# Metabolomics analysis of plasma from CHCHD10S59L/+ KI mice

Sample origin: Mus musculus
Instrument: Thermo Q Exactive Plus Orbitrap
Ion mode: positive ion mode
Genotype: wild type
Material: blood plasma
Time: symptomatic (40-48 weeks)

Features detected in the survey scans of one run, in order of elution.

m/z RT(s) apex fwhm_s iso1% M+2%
533.371 630 1.4e6 3 35 6
132.077 630 1.2e6 3 - -
406.271 630 5.1e5 3 26 -
112.076 630 7.8e5 22 - -
86.061 630 6.2e5 19 - -
61.041 630 4.8e5 1 - -
191.103 630 9.6e5 3 11 4
70.066 630 5.3e5 6 6 -
152.071 630 2.9e5 2 - -
720.447 630 2.8e5 4 36 10
213.064 630 2.6e5 3 - -
197.090 631 4.6e5 4 9 -
120.102 631 3.5e5 16 - -
576.331 631 8.6e5 8 31 -
564.295 632 7.2e5 3 30 -
72.045 632 3.6e5 6 - -
540.368 632 2.8e5 5 35 -
61.041 633 5.1e5 4 - -
588.272 635 6.3e5 3 27 -
518.326 635 3.6e5 4 27 -
572.298 636 9.2e5 4 32 -
578.347 636 3.6e5 17 - -
522.357 636 3.5e5 5 30 -
568.327 636 3.1e5 9 - -
265.155 636 7.7e5 4 15 -
592.326 637 1.9e6 4 32 -
614.310 637 3.8e5 5 35 -
130.050 637 3.5e5 5 - -
212.101 637 2.8e5 3 - -
190.119 637 1.5e6 4 7 -
61.041 637 5.5e5 3 - -
74.061 637 4.8e5 32 - -
70.066 637 3.7e5 5 - -
130.050 638 4.1e5 1 - -
514.342 639 3.5e5 5 - -
548.300 639 2.2e6 5 28 9
594.342 639 6.5e5 3 28 7
112.076 639 5.3e5 2 - -
722.463 640 4.8e5 4 37 16
61.041 640 5.3e5 1 - -
102.056 640 6.5e5 5 6 -
195.074 641 3.6e5 3 - -
496.341 641 9.9e5 6 - -
112.076 642 5.7e5 1 - -
130.050 642 4.7e5 5 - -
201.124 642 5.8e5 4 9 -
582.305 642 3.0e5 5 - -
166.087 643 8.8e5 5 12 -
138.055 643 1.6e6 4 - -
112.076 643 6.0e5 2 - -
179.005 643 1.7e6 4 - -
567.314 643 5.2e5 4 - -
566.311 644 1.9e6 4 - -
72.082 644 7.3e5 32 - -
86.061 645 6.4e5 9 - -
114.056 645 3.7e5 10 - -
113.072 646 9.6e5 5 7 -
70.066 646 7.5e5 9 - -
130.050 646 4.4e5 5 - -
436.247 646 3.0e5 6 - -
267.664 646 2.8e5 6 - -
574.314 646 1.6e6 7 32 -
554.337 646 1.3e6 7 - -
590.287 646 1.2e6 5 30 9
619.447 646 5.0e5 3 42 7
214.059 646 1.4e6 4 7 -
100.076 646 3.7e5 36 - -
143.082 646 7.1e5 4 8 -
187.145 646 5.0e5 5 - -
112.076 647 4.8e5 3 - -
534.320 647 5.7e5 7 - -
510.321 647 5.5e5 9 - -
450.227 647 3.8e5 3 32 -
167.082 647 3.3e5 4 - -
112.076 648 5.1e5 2 - -
230.151 650 2.7e5 4 12 -
61.041 650 5.0e5 4 - -
694.432 650 1.2e6 4 40 12
86.061 652 7.4e5 13 - -
112.076 652 4.9e5 3 - -
74.061 652 4.7e5 12 - -
477.309 653 4.1e5 3 25 -
178.087 653 4.0e5 4 - -
120.102 653 3.3e5 8 - -
61.041 654 5.5e5 6 - -
185.129 655 4.0e5 5 15 -
74.097 655 9.1e5 35 - -
533.371 655 4.7e5 3 32 -
229.119 655 4.1e5 4 14 -
614.348 656 6.8e5 3 64 -
61.041 659 5.1e5 2 - -
551.319 659 3.7e5 4 - -
112.076 659 5.5e5 17 9 -
680.416 659 5.4e5 3 32 11
482.253 659 6.5e5 3 25 -
455.140 659 5.7e5 3 15 -
72.082 659 4.6e5 26 - -
74.061 659 4.5e5 4 - -
614.311 659 3.8e5 13 - -
114.092 659 5.8e5 8 - -
86.061 659 5.5e5 3 - -
556.399 659 3.4e5 3 34 -
566.311 660 1.8e6 8 - -
171.077 660 1.7e6 6 12 -
229.155 660 1.3e6 28 12 -
74.025 660 4.8e5 5 - -
75.027 660 3.3e5 4 - -
584.068 660 3.1e5 4 31 -
616.327 660 2.8e5 6 - -
102.056 660 1.8e6 6 - -
143.082 660 1.5e6 5 8 -
149.027 660 1.4e6 5 - -
199.072 660 9.8e5 5 11 -
145.098 660 5.0e5 6 9 -
262.140 660 5.3e5 5 9 -
433.158 660 5.0e5 3 - -
554.347 660 2.6e5 5 38 -
594.342 661 5.7e5 9 34 -
608.321 661 3.2e5 9 - -
497.345 661 2.8e5 2 - -
218.080 662 4.6e5 5 - -
604.290 662 4.0e5 7 30 -
564.295 662 1.6e6 6 32 -
348.022 662 3.0e5 6 - -
147.085 662 3.9e5 324 - -
666.400 662 2.6e5 4 45 -
74.097 662 7.1e5 2 - -
466.258 663 3.6e5 3 23 -
61.041 663 5.7e5 3 - -
215.067 663 3.4e5 5 - -
498.357 663 6.3e5 3 26 -
344.015 663 2.1e6 10 - -
143.082 663 7.2e5 3 - -
235.093 663 5.9e5 10 - -
182.986 663 5.6e5 17 - -
160.061 663 3.2e5 9 - -
691.014 664 1.9e6 8 - -
708.041 664 7.2e5 7 29 8
159.077 664 6.2e5 5 9 -
567.314 664 5.2e5 8 - -
144.983 664 3.1e5 11 - -
300.025 664 3.0e5 9 14 -
113.964 665 3.0e5 13 - -
692.020 665 9.5e5 9 30 -
496.341 665 8.2e5 5 - -
598.337 665 6.0e5 8 37 -
336.193 665 4.2e5 4 24 -
102.092 666 4.3e5 41 - -
61.041 666 5.0e5 1 - -
470.253 666 3.4e5 3 21 -
680.416 667 6.8e5 5 39 10
86.061 668 5.9e5 6 - -
61.041 668 5.2e5 4 - -
367.993 668 5.6e5 56 - -
74.061 668 5.1e5 9 - -
381.987 668 3.1e5 22 - -
568.326 669 1.7e6 6 28 -
593.330 669 3.0e5 24 - -
480.237 669 3.3e5 3 25 -
114.092 669 5.1e5 20 - -
391.069 670 2.6e5 22 - -
384.216 670 1.2e6 3 18 -
652.384 670 1.0e6 3 32 8
590.311 670 1.4e6 13 - -
464.242 670 3.8e5 3 29 -
383.966 671 3.4e5 52 - -
591.314 672 4.0e5 10 - -
205.083 673 2.6e5 4 - -
638.369 674 5.2e5 3 38 9
112.076 675 5.2e5 5 - -
708.411 676 2.8e5 4 47 16
120.102 678 3.5e5 25 - -
508.305 678 2.8e5 7 26 -
452.242 678 3.5e5 3 22 -
454.222 678 5.2e5 7 23 -
309.193 679 1.5e6 4 - -
112.076 679 5.4e5 6 - -
124.087 680 3.2e5 154 - -
440.242 681 1.1e6 4 19 4
61.041 681 5.4e5 10 - -
480.237 681 1.9e6 3 24 4
198.088 681 7.1e5 4 8 -
694.395 681 3.9e5 3 36 -
604.409 682 6.3e5 3 40 7
61.041 682 5.4e5 5 - -
496.341 683 1.0e6 2 28 -
438.227 684 2.8e5 4 23 -
606.306 684 3.1e5 21 33 -
104.108 684 7.9e5 24 - -
112.076 684 5.0e5 5 - -
144.102 685 1.6e6 5 8 -
590.311 685 6.7e5 5 - -
532.305 685 4.2e5 4 31 -
509.336 686 5.8e5 3 27 -
119.090 686 5.6e5 54 - -
450.227 687 1.8e6 4 - -
132.066 687 4.2e5 6 - -
496.341 687 6.6e5 1 - -
235.093 688 2.1e6 4 10 -
229.119 688 1.0e6 5 12 -
160.061 688 9.0e5 3 9 -
592.327 688 5.3e5 4 - -
451.230 688 4.2e5 3 - -
247.093 688 3.6e5 3 14 -
442.221 688 3.7e5 3 - -
622.301 688 3.6e5 10 - -
439.222 689 3.8e5 3 22 -
370.200 689 2.9e5 3 - -
61.041 689 5.2e5 2 - -
143.082 689 5.1e5 5 - -
86.061 689 5.9e5 26 6 -
480.237 690 6.6e5 4 21 -
112.076 690 5.4e5 3 - -
448.211 690 4.6e5 5 28 -
152.071 690 3.3e5 6 - -
466.222 690 8.4e5 5 22 4
550.316 690 6.7e5 4 27 -
132.066 691 2.7e5 115 - -
114.092 692 5.0e5 14 - -
120.102 692 3.4e5 36 8 -
666.400 692 2.9e5 7 35 -
464.242 692 4.4e5 4 23 -
566.311 692 5.6e5 9 27 -
496.341 692 5.2e5 2 27 -
112.076 694 5.1e5 5 - -
175.108 694 3.9e5 4 - -
216.064 694 3.9e5 3 - -
72.082 694 4.0e5 4 - -
112.076 696 5.2e5 5 8 -
102.092 696 4.3e5 5 - -
440.206 696 2.8e5 8 19 -
132.077 698 1.2e6 2 4 -
114.067 698 5.0e5 79 - -
212.104 698 8.5e5 4 9 -
462.227 698 3.8e5 3 23 -
72.082 698 4.1e5 11 - -
129.066 698 2.8e5 21 - -
61.041 699 5.5e5 19 - -
86.061 699 5.7e5 7 - -
100.076 699 3.9e5 36 - -
496.341 699 3.8e5 2 30 -
114.092 699 4.7e5 4 - -
426.227 700 4.2e5 4 25 -
466.222 700 6.8e5 4 27 -
112.076 701 5.0e5 2 - -
692.020 702 2.6e5 18 35 -
608.321 702 6.6e5 8 37 -
104.108 702 1.1e6 3 4 -
731.394 702 2.9e5 3 34 -
204.124 702 2.7e5 2 - -
691.014 703 5.2e5 20 - -
114.092 704 4.8e5 5 - -
112.076 704 5.1e5 3 - -
638.369 705 4.6e5 8 - -
141.066 706 8.8e5 5 8 -
86.061 706 5.2e5 8 6 -
496.341 706 5.1e5 2 25 -
424.211 706 5.7e5 4 17 -
112.076 708 4.9e5 3 - -
624.353 709 3.2e5 7 40 -
61.041 709 5.6e5 7 - -
114.092 710 5.0e5 5 - -
102.092 710 4.0e5 32 - -
434.195 710 6.0e5 4 - -
490.813 710 3.2e5 5 65 -
428.206 712 4.7e5 3 16 -
468.237 712 3.1e5 4 24 -
151.097 712 2.6e5 97 - -
440.242 713 5.2e5 3 19 -
114.092 713 4.5e5 2 - -
496.341 713 2.8e5 4 - -
466.222 713 2.8e5 3 28 -
478.222 714 3.5e5 4 27 -
112.076 714 5.0e5 7 - -
114.092 715 4.8e5 2 - -
483.805 716 4.3e5 4 60 -
112.076 716 5.1e5 2 - -
72.082 716 4.1e5 10 - -
489.805 717 3.9e5 5 50 -
61.041 718 5.0e5 2 - -
112.076 718 5.1e5 6 - -
570.342 718 1.4e6 24 32 -
120.102 718 3.2e5 18 - -
114.092 719 5.4e5 14 - -
61.041 720 5.1e5 2 - -
72.082 721 4.7e5 3 - -
208.040 722 4.5e5 44 9 -
438.227 723 3.9e5 4 - -
468.237 723 1.8e6 3 23 4
185.024 723 2.9e5 42 - -
125.987 723 1.7e6 51 4 -
241.155 723 3.5e5 40 15 -
100.076 724 3.3e5 28 - -
276.120 724 2.9e5 3 - -
132.077 725 6.8e5 2 - -
114.067 725 5.5e5 37 - -
104.108 725 6.9e5 15 5 -
282.280 725 9.0e5 1 22 -
496.341 725 4.0e5 2 28 -
84.960 727 6.8e5 48 - -
496.341 727 3.7e5 1 - -
86.061 728 5.7e5 18 - -
475.283 728 3.1e5 5 - -
474.782 729 6.0e5 4 - -
112.076 731 5.2e5 12 - -
143.997 731 5.1e5 20 - -
132.077 731 7.0e5 1 - -
72.082 732 4.9e5 11 - -
114.092 732 5.0e5 3 - -
143.997 733 5.2e5 2 - -
469.789 734 1.1e6 9 60 -
72.082 735 5.4e5 4 - -
61.041 735 5.2e5 2 - -
86.061 735 5.8e5 9 - -
114.092 736 5.0e5 2 - -
481.755 736 4.8e5 4 67 -
114.092 737 4.8e5 5 - -
120.102 739 3.3e5 12 - -
468.782 739 2.7e5 6 - -
143.997 740 4.5e5 5 - -
461.774 740 6.1e5 7 58 -
441.758 740 5.0e5 11 51 -
410.195 740 2.9e5 3 23 -
450.190 741 3.1e5 4 24 -
112.076 741 5.3e5 6 - -
114.092 742 4.8e5 2 - -
132.077 742 8.6e5 1 - -
162.113 742 6.5e5 3 7 -
204.124 742 2.6e5 1 - -
282.280 744 7.8e5 1 19 -
496.341 744 5.5e5 1 - -
296.259 744 2.6e5 1 - -
102.092 744 3.8e5 21 - -
414.190 744 3.5e5 4 20 -
496.342 745 4.7e5 1 - -
408.180 746 8.6e5 5 20 -
112.076 746 5.2e5 7 - -
148.043 746 1.3e6 4 6 -
205.083 747 6.6e5 6 - -
452.206 747 3.6e5 5 21 -
456.276 748 1.3e6 5 30 -
184.170 748 3.2e5 6 - -
483.787 749 3.2e5 9 66 -
72.082 750 5.3e5 34 - -
482.779 751 3.7e5 10 - -
422.195 751 1.0e6 4 22 3
476.779 751 3.3e5 5 - -
112.076 752 5.5e5 19 - -
441.758 756 7.4e5 8 53 -
74.061 756 5.2e5 75 - -
132.077 756 3.5e5 5 - -
427.743 758 2.0e6 11 50 -
489.769 758 7.4e5 6 53 -
447.758 759 4.9e5 13 - -
120.102 759 3.2e5 20 - -
480.201 759 3.1e5 5 - -
265.113 759 2.7e5 5 - -
282.280 760 6.3e5 1 18 -
114.067 760 4.7e5 22 - -
469.771 761 4.2e5 11 - -
496.341 761 4.1e5 1 - -
86.061 762 5.6e5 34 - -
266.161 762 8.6e5 4 12 -
230.151 763 8.6e5 5 13 -
440.751 763 2.9e5 8 67 -
424.175 764 2.6e5 5 21 -
132.077 766 2.9e5 7 - -
394.164 766 6.9e5 4 18 -
120.102 768 3.2e5 5 - -
482.217 769 3.0e5 3 25 -
496.341 770 4.1e5 1 21 -
438.190 771 7.1e5 5 18 -
102.092 771 3.6e5 34 - -
462.764 771 3.0e5 7 - -
328.153 772 4.4e5 4 - -
428.746 772 4.2e5 6 - -
408.180 773 6.8e5 4 20 3
448.766 774 1.1e6 9 - -
244.166 775 4.9e5 5 13 -
384.179 776 1.0e6 5 16 3
74.061 776 5.5e5 41 - -
449.268 776 5.3e5 9 - -
104.108 776 7.5e5 5 7 -
162.113 776 7.0e5 2 5 -
114.067 776 5.7e5 21 5 -
132.077 776 5.7e5 2 - -
120.102 779 3.0e5 4 - -
288.156 781 3.3e5 4 15 -
496.342 782 3.1e5 2 24 -
114.067 782 4.7e5 5 - -
112.088 782 3.2e5 4 - -
132.077 783 3.6e5 4 - -
157.170 783 1.2e6 4 9 -
112.076 784 5.5e5 18 - -
60.045 785 4.4e5 70 - -
86.061 786 5.7e5 36 7 -
95.061 788 6.8e5 5 5 -
112.076 788 5.0e5 2 - -
112.088 788 1.7e6 5 6 -
162.113 789 7.3e5 3 - -
